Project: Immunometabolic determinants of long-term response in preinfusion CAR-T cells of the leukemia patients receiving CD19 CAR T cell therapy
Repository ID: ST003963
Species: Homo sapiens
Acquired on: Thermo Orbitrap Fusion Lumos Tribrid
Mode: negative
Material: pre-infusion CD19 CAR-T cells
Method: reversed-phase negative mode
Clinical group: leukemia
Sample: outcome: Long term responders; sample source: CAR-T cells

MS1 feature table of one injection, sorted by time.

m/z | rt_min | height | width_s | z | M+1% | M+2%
865.8277 | 0.86 | 1.5e5 | 3 | - | - | -
922.8197 | 0.86 | 1.3e5 | 3 | - | - | -
818.7873 | 0.86 | 1.3e5 | 2 | - | - | -
951.8343 | 0.87 | 3.9e5 | 3 | - | - | -
246.9451 | 0.87 | 3.4e5 | 4 | - | - | -
854.3321 | 0.87 | 2.5e5 | 4 | 2 | 93 | -
956.3124 | 0.87 | 2.3e5 | 3 | - | - | -
886.7748 | 0.87 | 2.2e5 | 4 | - | - | -
873.8127 | 0.87 | 1.8e5 | 3 | - | - | -
847.8122 | 0.87 | 1.7e5 | 4 | - | - | -
957.8180 | 0.87 | 1.6e5 | 2 | - | - | -
156.9757 | 0.87 | 1.2e5 | 5 | - | - | -
161.0458 | 0.87 | 9.3e4 | 48 | - | - | -
1342.4246 | 0.88 | 1.9e5 | 3 | - | - | -
1234.1002 | 0.88 | 1.7e5 | 3 | - | - | -
786.3441 | 0.88 | 1.7e5 | 3 | - | - | -
1110.4739 | 0.89 | 3.4e5 | 3 | - | - | -
1277.2630 | 0.89 | 3.4e5 | 3 | - | - | -
1478.0634 | 0.89 | 2.7e5 | 3 | - | - | -
1184.1189 | 0.89 | 2.0e5 | 3 | - | - | -
1048.1413 | 0.89 | 2.0e5 | 3 | - | - | -
1229.1107 | 0.90 | 3.8e5 | 2 | - | - | -
1256.7635 | 0.90 | 3.7e5 | 2 | - | - | -
1206.4457 | 0.90 | 3.5e5 | 3 | - | - | -
1133.1345 | 0.90 | 3.4e5 | 3 | - | - | -
1246.1129 | 0.90 | 3.3e5 | 3 | - | - | -
1143.4500 | 0.90 | 3.3e5 | 3 | - | - | -
1410.0779 | 0.90 | 3.3e5 | 2 | - | - | -
1246.4489 | 0.90 | 3.1e5 | 3 | - | - | -
1382.0890 | 0.90 | 3.0e5 | 3 | - | - | -
1211.4381 | 0.90 | 2.9e5 | 3 | - | - | -
1138.7923 | 0.90 | 2.8e5 | 3 | - | - | -
1013.3025 | 0.90 | 2.8e5 | 3 | 2 | 108 | -
1480.7252 | 0.90 | 2.8e5 | 3 | - | - | -
1110.8059 | 0.90 | 2.8e5 | 3 | - | - | -
1314.4381 | 0.90 | 2.6e5 | 2 | - | - | -
1121.1224 | 0.90 | 2.6e5 | 3 | - | - | -
1433.4070 | 0.90 | 2.5e5 | 3 | - | - | -
1345.7497 | 0.90 | 2.4e5 | 3 | - | - | -
945.3142 | 0.90 | 2.3e5 | 3 | 2 | 161 | -
1042.8202 | 0.90 | 2.3e5 | 4 | - | - | -
1201.1250 | 0.90 | 2.2e5 | 3 | - | - | -
654.8707 | 0.90 | 2.1e5 | 4 | - | - | -
1410.4119 | 0.90 | 2.1e5 | 2 | - | - | -
1217.2635 | 0.90 | 1.9e5 | 2 | - | - | -
809.3392 | 0.90 | 1.7e5 | 5 | - | - | -
722.8588 | 0.90 | 1.7e5 | 4 | - | - | -
494.9124 | 0.90 | 1.7e5 | 3 | - | - | -
1046.7924 | 0.91 | 3.9e5 | 4 | - | - | -
1314.1000 | 0.91 | 3.9e5 | 3 | - | - | -
202.1323 | 0.91 | 3.9e5 | 5 | - | - | -
951.4988 | 0.91 | 3.6e5 | 3 | - | - | -
1279.4262 | 0.91 | 3.5e5 | 2 | - | - | -
1030.1376 | 0.91 | 3.4e5 | 3 | - | - | -
202.2502 | 0.91 | 3.4e5 | 9 | - | - | -
1223.4472 | 0.91 | 3.4e5 | 3 | - | - | -
1345.2536 | 0.91 | 3.1e5 | 3 | - | - | -
1359.4275 | 0.91 | 2.7e5 | 3 | - | - | -
623.3947 | 0.91 | 2.7e5 | 3 | - | - | -
1392.7392 | 0.91 | 2.6e5 | 2 | - | - | -
877.3255 | 0.91 | 2.6e5 | 3 | - | - | -
1093.4669 | 0.91 | 2.6e5 | 3 | - | - | -
839.8184 | 0.91 | 2.5e5 | 4 | - | - | -
1371.2596 | 0.91 | 2.4e5 | 3 | - | - | -
518.8953 | 0.91 | 2.4e5 | 4 | - | - | -
1070.8038 | 0.91 | 2.4e5 | 2 | - | - | -
665.3757 | 0.91 | 2.1e5 | 4 | 2 | 67 | -
1075.7977 | 0.91 | 2.0e5 | 3 | - | - | -
1405.2524 | 0.91 | 1.9e5 | 3 | - | - | -
688.8350 | 0.92 | 3.6e5 | 4 | - | - | -
620.8472 | 0.92 | 3.1e5 | 4 | - | - | -
470.8966 | 0.92 | 3.0e5 | 4 | - | - | -
986.7950 | 0.93 | 3.8e5 | 3 | - | - | -
280.8748 | 0.96 | 3.2e5 | 2 | - | - | -
424.7195 | 0.97 | 3.7e5 | 2 | - | - | -
334.7942 | 0.97 | 3.6e5 | 2 | - | - | -
428.7135 | 0.97 | 3.6e5 | 2 | - | - | -
470.9244 | 0.97 | 3.6e5 | 2 | - | - | -
412.9652 | 0.97 | 3.5e5 | 2 | - | - | -
410.9682 | 0.97 | 3.4e5 | 2 | - | - | -
492.7276 | 0.97 | 3.4e5 | 2 | - | - | -
554.6802 | 0.97 | 3.1e5 | 2 | - | - | -
532.6512 | 0.97 | 2.9e5 | 2 | - | - | -
530.9270 | 0.97 | 2.9e5 | 2 | - | - | -
468.9269 | 0.97 | 2.9e5 | 2 | - | - | -
472.9680 | 0.97 | 2.8e5 | 2 | - | - | -
496.7220 | 0.97 | 2.7e5 | 2 | - | - | -
197.9721 | 0.97 | 2.6e5 | 3 | - | - | -
474.9658 | 0.97 | 2.1e5 | 2 | - | - | -
474.6922 | 0.97 | 1.9e5 | 2 | - | - | -
378.8077 | 0.97 | 1.9e5 | 3 | - | - | -
534.7435 | 0.98 | 3.9e5 | 3 | - | - | -
216.8814 | 0.98 | 3.8e5 | 2 | - | - | -
532.7463 | 0.98 | 3.8e5 | 4 | - | - | -
434.7692 | 0.98 | 3.7e5 | 3 | - | - | -
416.7812 | 0.98 | 3.7e5 | 2 | - | - | -
436.7657 | 0.98 | 3.7e5 | 3 | - | - | -
592.7018 | 0.98 | 3.6e5 | 2 | - | - | -
376.8103 | 0.98 | 3.6e5 | 3 | - | - | -
346.7762 | 0.98 | 3.6e5 | 2 | - | - | -
